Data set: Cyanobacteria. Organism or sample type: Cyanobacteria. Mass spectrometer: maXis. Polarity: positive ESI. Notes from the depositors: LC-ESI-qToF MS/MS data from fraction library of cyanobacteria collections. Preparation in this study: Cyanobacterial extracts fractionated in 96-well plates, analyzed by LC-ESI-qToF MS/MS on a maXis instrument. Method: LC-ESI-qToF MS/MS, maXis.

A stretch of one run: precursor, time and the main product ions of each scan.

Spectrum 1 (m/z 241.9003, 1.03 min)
++ (5-30%) | 97.066 98.860 103.064 111.081 113.064 121.099 146.008 155.039 163.976 164.969 177.163 180.983 182.949 195.135 195.166 196.175 205.109 213.121 216.935 219.209 239.230
+++ (>30%) | 162.972

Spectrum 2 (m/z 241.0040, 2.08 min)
++ (5-30%) | 95.090 107.086 111.118 127.062 133.081 134.980 141.028 152.065 158.002 164.967 169.092 177.163 180.985 186.112 193.022 194.809 195.177 201.118 210.130 218.021 222.133
+++ (>30%) | 162.972

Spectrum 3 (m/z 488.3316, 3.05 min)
+++ (>30%) | 158.082 224.152 227.133 235.065 241.204 261.900 263.119 308.016 371.060 395.272 412.946 413.262 414.269 425.111 442.147 445.304 447.970 453.845 470.277 471.277 473.302 486.248

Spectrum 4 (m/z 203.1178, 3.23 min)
+++ (>30%) | 110.102 121.040 122.058 134.980 135.024 141.894 153.018 161.063 162.113 162.950 162.973 171.849 178.119 182.989 185.027 187.148 195.068 199.066 201.014 201.064

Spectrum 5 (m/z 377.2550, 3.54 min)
+++ (>30%) | 74.089 101.005 116.053 128.864 130.071 139.073 172.110 199.109 201.088 213.084 220.935 235.133 236.141 244.055 249.113 263.129 295.085 298.173 302.142 313.222 325.908 333.162

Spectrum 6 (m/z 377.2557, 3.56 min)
+++ (>30%) | 135.114 149.091 162.969 166.872 195.125 203.108 203.954 216.909 223.126 236.135 237.228 261.112 280.847 289.180 296.934 297.103 300.042 300.128 332.160 336.090 357.215 375.214

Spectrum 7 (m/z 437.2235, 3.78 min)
+++ (>30%) | 179.115 195.177 199.058 215.098 217.924 220.062 227.088 251.130 257.286 271.167 278.896 282.910 291.122 299.105 303.180 310.129 327.897 352.308 357.105 408.140 413.768 434.289

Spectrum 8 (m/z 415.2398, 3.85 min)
++ (5-30%) | 97.996 107.086 117.069 120.088 135.080 136.090 147.064 179.064 195.177 215.160 217.086 227.115 247.166 315.062 330.913 333.190 337.100 339.028 394.225 407.112 413.266
+++ (>30%) | 119.085

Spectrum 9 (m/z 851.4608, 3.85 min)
++ (5-30%) | 132.990 133.983 235.001 273.146 280.094 287.024 301.146 304.130 308.893 370.865 395.261 405.932 437.290 438.194 439.199 510.870 583.976 691.819 785.464 793.006 849.460
+++ (>30%) | 437.192

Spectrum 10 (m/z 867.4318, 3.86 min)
++ (5-30%) | 133.003 184.149 189.160 247.132 258.149 331.906 333.198 377.223 390.869 391.905 431.053 452.879 453.246 455.168 472.082 489.013 569.153 645.959 731.845 835.849
+++ (>30%) | 453.165 454.167

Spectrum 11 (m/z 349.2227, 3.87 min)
+++ (>30%) | 61.020 165.122 175.073 179.105 181.080 193.069 193.122 204.078 224.107 237.151 248.068 268.182 272.985 280.113 287.125 294.746 303.154 304.163 316.813 331.186 347.178 347.250

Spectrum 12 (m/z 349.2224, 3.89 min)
++ (5-30%) | 136.125 145.100 149.088 180.069 203.107 219.132 233.150 235.125 236.134 244.140 263.129 264.131 264.176 289.137 289.174 307.250 331.193 332.192 347.181 347.225
+++ (>30%) | 262.152 303.155
